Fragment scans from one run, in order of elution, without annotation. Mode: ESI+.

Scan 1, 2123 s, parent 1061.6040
peakList = [(811.502,100),(485.355,61),(661.474,59),(397.212,49),(441.447,47),(573.451,44),(353.250,44),(1018.161,42),(529.393,40),(265.217,40)]

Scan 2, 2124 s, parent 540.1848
peakList = [(414.842,100),(406.419,73),(415.479,33),(221.126,20),(251.766,15),(354.713,13),(133.160,12),(243.284,10),(177.132,9),(265.154,9)]

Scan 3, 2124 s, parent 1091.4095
peakList = [(994.657,100),(794.227,71),(1072.278,63),(992.650,58),(994.003,49),(1073.502,26),(795.083,20),(1088.907,20),(1074.573,14),(1021.613,13)]

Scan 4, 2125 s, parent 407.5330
peakList = [(360.377,100),(361.376,25),(362.406,3),(221.175,1),(389.172,1)]

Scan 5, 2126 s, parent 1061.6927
peakList = [(383.344,100),(441.429,73),(397.383,64),(1017.754,62),(811.706,57),(529.156,54),(617.257,52),(353.300,51),(339.311,51),(265.275,49)]

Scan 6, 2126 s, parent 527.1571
peakList = [(414.955,100),(406.401,72),(251.716,23),(341.731,23),(229.786,20),(221.246,17),(364.014,17),(319.914,17),(482.992,14),(357.260,13)]

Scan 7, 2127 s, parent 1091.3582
peakList = [(994.671,100),(794.330,61),(992.690,47),(1072.954,33),(1072.068,27),(1088.839,25),(795.235,24),(993.786,23),(1070.824,15),(1021.646,13)]

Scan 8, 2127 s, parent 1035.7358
peakList = [(313.382,100),(947.699,98),(265.117,93),(309.316,80),(811.617,80),(357.260,76),(529.486,75),(991.744,72),(485.382,68),(441.360,67)]

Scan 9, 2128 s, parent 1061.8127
peakList = [(811.594,100),(353.343,88),(397.256,76),(1017.825,60),(529.290,58),(309.276,53),(339.241,51),(485.461,51),(441.340,49),(573.563,47)]

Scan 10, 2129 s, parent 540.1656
peakList = [(415.017,100),(406.450,70),(229.779,24),(221.206,21),(273.732,12),(354.975,12),(133.165,9),(199.250,9),(243.223,8),(518.180,8)]

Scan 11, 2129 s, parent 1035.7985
peakList = [(811.525,100),(309.231,79),(357.334,74),(991.642,57),(353.416,51),(947.745,50),(397.354,46),(441.391,44),(727.537,44),(573.504,40)]

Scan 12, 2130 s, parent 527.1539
peakList = [(414.973,100),(406.481,62),(341.909,24),(251.805,19),(229.764,17),(273.750,17),(505.026,16),(363.791,14),(483.138,13),(133.115,13)]

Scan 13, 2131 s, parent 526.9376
peakList = [(415.010,100),(406.288,50),(229.752,27),(341.751,22),(221.215,21),(406.913,16),(483.091,15),(133.153,14),(357.258,14),(319.948,13)]

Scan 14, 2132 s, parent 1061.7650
peakList = [(339.228,100),(811.609,87),(973.829,83),(1017.792,79),(309.298,75),(383.304,64),(441.321,64),(353.359,55),(661.468,53),(397.442,51)]

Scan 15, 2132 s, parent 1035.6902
peakList = [(811.651,100),(357.362,77),(991.796,75),(309.197,64),(529.465,59),(313.279,53),(353.405,50),(397.211,46),(947.672,46),(617.345,41)]

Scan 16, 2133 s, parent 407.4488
peakList = [(360.402,100),(361.386,28),(405.693,1)]

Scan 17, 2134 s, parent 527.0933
peakList = [(415.038,100),(406.447,76),(341.795,29),(221.218,25),(319.827,15),(357.277,15),(483.079,14),(133.130,12),(363.895,12),(207.833,11)]

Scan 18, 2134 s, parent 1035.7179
peakList = [(991.761,100),(357.345,95),(811.414,76),(441.367,72),(529.397,60),(265.153,52),(617.330,51),(309.278,46),(947.597,45),(353.366,43)]

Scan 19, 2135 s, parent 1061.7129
peakList = [(973.593,100),(441.389,62),(811.727,60),(573.434,51),(339.309,49),(353.391,47),(265.297,46),(383.322,42),(709.674,41),(485.373,36)]

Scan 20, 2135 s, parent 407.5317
peakList = [(360.406,100),(361.424,23),(388.938,1)]

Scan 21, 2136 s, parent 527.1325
peakList = [(414.887,100),(406.419,62),(341.980,26),(221.173,21),(357.358,15),(273.774,14),(363.819,14),(505.032,14),(243.162,13),(483.147,12)]

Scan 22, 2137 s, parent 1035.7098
peakList = [(947.648,100),(313.347,99),(309.304,98),(811.713,94),(529.425,90),(357.415,90),(992.601,78),(441.289,70),(991.695,60),(617.413,52)]

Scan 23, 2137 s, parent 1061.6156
peakList = [(811.599,100),(339.409,68),(383.432,66),(1017.758,60),(929.730,56),(397.452,49),(617.224,45),(309.209,44),(973.787,42),(812.759,35)]

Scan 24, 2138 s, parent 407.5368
peakList = [(360.395,100),(361.387,23),(362.333,3),(389.301,1),(221.223,1)]

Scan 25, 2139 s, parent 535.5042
peakList = [(527.003,100),(527.654,45),(415.065,11),(519.141,3),(385.928,3),(273.805,2),(342.052,2),(364.058,2),(415.941,2),(251.879,2)]

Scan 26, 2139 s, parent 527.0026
peakList = [(414.964,100),(406.438,74),(341.907,26),(221.237,21),(363.937,17),(251.800,16),(265.145,14),(505.093,13),(177.186,13),(319.766,11)]

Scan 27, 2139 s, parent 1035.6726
peakList = [(991.743,100),(811.540,89),(309.315,71),(353.230,68),(313.259,58),(357.362,50),(947.770,46),(661.478,36),(529.284,34),(573.259,33)]

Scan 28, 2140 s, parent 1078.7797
peakList = [(1061.695,100),(1062.815,52),(1075.884,15),(1076.891,6),(1059.835,6),(811.532,5),(309.324,5),(265.213,4),(397.313,4),(441.400,3)]

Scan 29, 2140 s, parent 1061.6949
peakList = [(811.623,100),(383.300,92),(1017.799,89),(485.413,82),(353.314,75),(309.327,72),(441.407,68),(265.243,58),(573.485,57),(529.370,50)]

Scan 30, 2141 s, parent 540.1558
peakList = [(414.977,100),(406.472,55),(221.111,13),(251.826,12),(354.773,11),(398.937,10),(265.197,9),(273.998,9),(496.251,7),(207.919,6)]

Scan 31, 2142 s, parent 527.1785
peakList = [(414.758,100),(406.416,93),(415.461,38),(341.937,35),(221.139,29),(483.100,24),(319.807,19),(504.868,19),(273.777,18),(357.250,18)]

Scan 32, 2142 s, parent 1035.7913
peakList = [(811.450,100),(357.263,93),(265.323,92),(441.369,86),(309.263,82),(991.667,71),(947.648,64),(617.520,51),(353.324,48),(529.250,47)]

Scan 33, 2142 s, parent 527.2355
peakList = [(415.005,100),(341.836,21),(221.163,17),(251.807,17),(177.195,14),(273.763,14),(518.282,13),(319.943,13),(133.088,12),(363.719,12)]

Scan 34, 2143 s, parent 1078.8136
peakList = [(1061.806,100),(1062.785,48),(1075.909,16),(1059.671,11),(1061.010,9),(1076.824,9),(339.411,6),(309.285,6),(397.133,5),(485.403,5)]

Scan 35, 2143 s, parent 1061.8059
peakList = [(973.737,100),(811.609,97),(529.408,71),(1017.804,65),(353.305,60),(485.394,51),(441.332,48),(617.331,45),(339.312,43),(383.434,43)]

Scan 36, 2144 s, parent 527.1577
peakList = [(415.014,100),(406.267,49),(406.961,25),(341.903,24),(229.784,19),(357.285,17),(483.072,14),(265.282,13),(221.115,13),(243.308,11)]

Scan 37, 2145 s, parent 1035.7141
peakList = [(357.224,100),(811.545,94),(309.356,77),(529.344,75),(313.332,70),(353.373,51),(485.432,48),(265.247,44),(441.329,39),(992.826,39)]

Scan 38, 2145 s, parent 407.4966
peakList = [(360.401,100),(361.408,27),(221.261,2),(389.275,1)]

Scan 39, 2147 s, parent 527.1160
peakList = [(414.961,100),(406.237,44),(341.933,28),(406.921,23),(221.218,21),(229.780,20),(265.214,13),(133.150,13),(313.294,13),(273.840,13)]

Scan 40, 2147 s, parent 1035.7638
peakList = [(357.208,100),(991.804,65),(811.540,64),(397.310,60),(947.692,57),(265.313,54),(485.400,50),(529.377,46),(573.223,44),(749.529,42)]

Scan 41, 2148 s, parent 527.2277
peakList = [(414.999,100),(341.982,28),(221.244,21),(251.757,18),(229.743,17),(313.369,15),(273.805,14),(133.135,14),(363.785,13),(319.874,13)]

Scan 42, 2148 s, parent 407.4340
peakList = [(360.382,100),(361.419,23),(362.445,4),(389.082,1)]

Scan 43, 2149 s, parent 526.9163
peakList = [(414.976,100),(406.461,77),(229.820,24),(341.801,21),(363.936,19),(221.261,18),(133.146,15),(319.927,13),(482.885,13),(313.352,11)]

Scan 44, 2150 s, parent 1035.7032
peakList = [(357.173,100),(353.325,89),(265.257,88),(313.390,88),(947.692,74),(811.535,69),(485.453,64),(991.657,64),(529.447,57),(309.357,56)]

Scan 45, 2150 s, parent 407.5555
peakList = [(360.400,100),(361.376,24),(362.398,4),(221.221,1),(389.224,1),(243.206,1)]

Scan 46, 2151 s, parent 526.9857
peakList = [(414.843,100),(406.281,75),(341.960,41),(221.185,34),(251.835,29),(406.982,29),(357.270,20),(133.098,19),(273.809,19),(483.138,18)]

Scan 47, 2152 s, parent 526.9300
peakList = [(414.950,100),(406.414,68),(341.951,28),(221.157,19),(385.987,13),(251.728,13),(319.826,12),(133.142,12),(363.832,12),(357.354,11)]

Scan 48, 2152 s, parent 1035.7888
peakList = [(357.384,100),(811.422,87),(313.383,87),(265.291,84),(991.657,83),(485.479,76),(441.488,69),(309.171,55),(397.388,50),(353.234,48)]

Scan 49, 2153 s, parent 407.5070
peakList = [(360.412,100),(362.390,4),(243.304,1)]

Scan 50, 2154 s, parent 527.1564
peakList = [(414.974,100),(406.465,70),(251.842,21),(341.748,20),(319.890,17),(363.863,17),(357.265,17),(482.863,15),(505.100,13),(385.712,12)]

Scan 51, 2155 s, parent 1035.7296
peakList = [(357.323,100),(991.771,66),(313.292,59),(947.805,57),(309.185,53),(811.545,53),(617.532,51),(353.322,51),(265.167,45),(441.399,40)]

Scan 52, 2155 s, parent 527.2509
peakList = [(414.825,100),(406.479,93),(341.972,37),(251.803,23),(504.981,19),(133.164,18),(357.301,18),(273.779,17),(319.957,17),(221.141,17)]

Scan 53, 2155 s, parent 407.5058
peakList = [(360.415,100),(361.370,26),(362.395,3)]

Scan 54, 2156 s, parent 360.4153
peakList = [(199.160,100),(331.168,73),(297.174,56),(301.185,51),(343.027,29)]

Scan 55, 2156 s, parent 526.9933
peakList = [(414.974,100),(406.489,64),(341.970,24),(251.789,21),(363.929,16),(505.105,13),(357.362,12),(273.759,12),(482.918,12),(319.837,11)]

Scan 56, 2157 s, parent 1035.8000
peakList = [(309.186,100),(357.337,77),(529.507,75),(265.252,65),(991.682,63),(353.429,59),(811.578,55),(485.480,54),(947.219,44),(683.399,44)]

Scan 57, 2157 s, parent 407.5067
peakList = [(360.349,100),(361.411,24),(362.430,4),(388.968,1)]

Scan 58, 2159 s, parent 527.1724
peakList = [(415.051,100),(406.254,38),(341.925,23),(406.941,19),(251.793,17),(221.123,16),(483.096,15),(273.775,14),(133.118,12),(363.743,12)]

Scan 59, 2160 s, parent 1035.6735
peakList = [(357.340,100),(991.589,95),(811.646,64),(485.370,64),(309.355,62),(947.690,61),(397.295,55),(313.295,50),(353.341,47),(529.347,43)]

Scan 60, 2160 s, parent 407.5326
peakList = [(360.377,100),(361.331,27),(362.403,4),(389.330,2)]

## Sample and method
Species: Halalkaliarchaeum desulfuricum
Acquired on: LTQ XL
Setting: hypersaline lake isolate
Material: archaeal biomass lipid extract
Title: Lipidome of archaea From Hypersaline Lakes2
